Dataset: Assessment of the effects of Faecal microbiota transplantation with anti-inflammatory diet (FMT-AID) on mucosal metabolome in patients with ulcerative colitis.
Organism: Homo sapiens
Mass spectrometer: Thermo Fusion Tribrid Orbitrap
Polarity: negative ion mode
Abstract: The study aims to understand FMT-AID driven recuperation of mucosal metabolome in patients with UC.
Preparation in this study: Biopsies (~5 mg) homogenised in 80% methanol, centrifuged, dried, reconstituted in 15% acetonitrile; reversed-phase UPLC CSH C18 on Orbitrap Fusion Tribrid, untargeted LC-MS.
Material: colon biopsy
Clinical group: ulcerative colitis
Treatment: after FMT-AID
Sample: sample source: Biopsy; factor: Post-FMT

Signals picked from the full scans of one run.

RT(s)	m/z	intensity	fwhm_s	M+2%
141	158.8930	7.0e3	14	-
143	169.0142	1.2e4	44	-
143	197.0261	5.7e3	9	-
145	88.9879	7.4e4	110	-
145	91.0133	3.4e4	27	-
145	175.0247	2.7e4	12	-
145	196.9854	1.4e4	16	-
145	360.1527	1.4e4	18	-
145	260.0454	1.2e4	25	-
145	456.0838	9.2e3	9	-
145	327.9977	8.2e3	30	-
146	180.0666	8.8e4	18	-
146	418.0971	7.3e4	59	-
146	383.1227	1.9e4	11	-
146	300.0256	9.3e3	11	-
146	252.9164	7.8e3	50	-
146	238.0253	6.3e3	9	-
148	316.0415	3.4e4	16	-
148	324.9890	1.5e4	20	-
148	242.1763	9.6e3	368	-
148	196.0615	7.4e3	18	-
148	152.9957	4.8e3	16	-
150	88.0402	4.4e4	20	-
150	173.5388	3.7e4	7	-
150	198.0384	3.2e4	16	-
150	310.0247	2.7e4	27	-
150	110.0246	1.9e4	37	-
150	243.0545	1.3e4	16	-
150	378.0122	1.3e4	16	-
150	370.9955	1.1e4	27	-
150	333.0321	1.0e4	20	-
150	424.1364	1.0e4	9	-
150	307.0553	8.9e3	16	-
150	260.0090	8.2e3	12	-
150	145.0312	5.6e3	9	-
150	91.0990	5.5e3	23	-
152	189.0404	8.8e4	18	-
152	341.0392	6.7e4	20	-
152	374.1207	5.8e4	12	-
152	554.1235	2.1e4	18	-
152	299.1349	1.6e4	21	-
152	196.9853	1.5e4	39	-
152	197.0317	1.4e4	73	-
152	289.1226	1.2e4	12	-
152	243.1046	1.0e4	12	-
152	182.0458	7.0e3	11	-
152	359.0038	5.4e3	12	-
152	90.9081	5.1e3	18	-
153	360.9982	9.8e4	20	-
153	333.0942	8.4e4	18	-
153	341.0299	7.8e4	20	-
153	387.9849	6.5e4	20	-
153	319.0784	6.3e4	18	-
153	357.0553	5.9e4	18	-
153	342.9875	1.5e4	20	-
153	331.0786	1.3e4	18	-
153	325.0446	1.3e4	20	-
153	594.1793	1.3e4	21	-
153	406.1047	1.3e4	21	-
153	437.9672	1.2e4	21	-
153	90.9966	8.7e3	14	-
153	377.9559	7.1e3	9	-
153	450.0347	6.6e3	34	-
153	72.2667	5.8e3	9	-
153	347.0271	5.5e3	9	-
155	379.0373	6.1e4	16	-
155	289.0775	2.1e4	16	-
155	200.0564	2.0e4	21	-
155	244.0595	2.0e4	18	-
155	269.0589	1.9e4	14	-
155	455.9723	1.9e4	16	-
155	290.0651	1.8e4	18	-
155	473.0741	1.7e4	20	-
155	243.0697	1.7e4	16	-
155	89.0147	1.6e4	32	-
155	243.0203	1.3e4	12	-
155	284.0257	1.1e4	43	-
155	591.1097	1.1e4	18	-
155	373.0202	1.1e4	20	-
155	289.0760	1.0e4	20	-
155	333.0578	1.0e4	16	-
155	243.0684	9.8e3	21	-
155	259.9338	9.0e3	53	-
155	326.9719	7.2e3	23	-
155	75.0013	5.8e3	11	-
155	208.9170	5.7e3	37	-
155	441.0077	5.4e3	7	-
157	140.0352	1.7e4	460	-
157	389.0029	1.7e4	28	-
157	88.0039	1.2e4	408	-
157	486.0844	1.2e4	51	-
157	172.9370	7.6e3	30	-
157	123.0279	5.9e3	21	-
159	275.0100	5.4e4	43	-
159	276.0176	2.0e4	25	-
159	278.0182	1.7e4	27	-
159	370.9977	1.3e4	25	-
159	360.0991	7.7e3	18	-
159	98.9390	7.0e3	27	-
159	159.1026	6.3e3	23	-
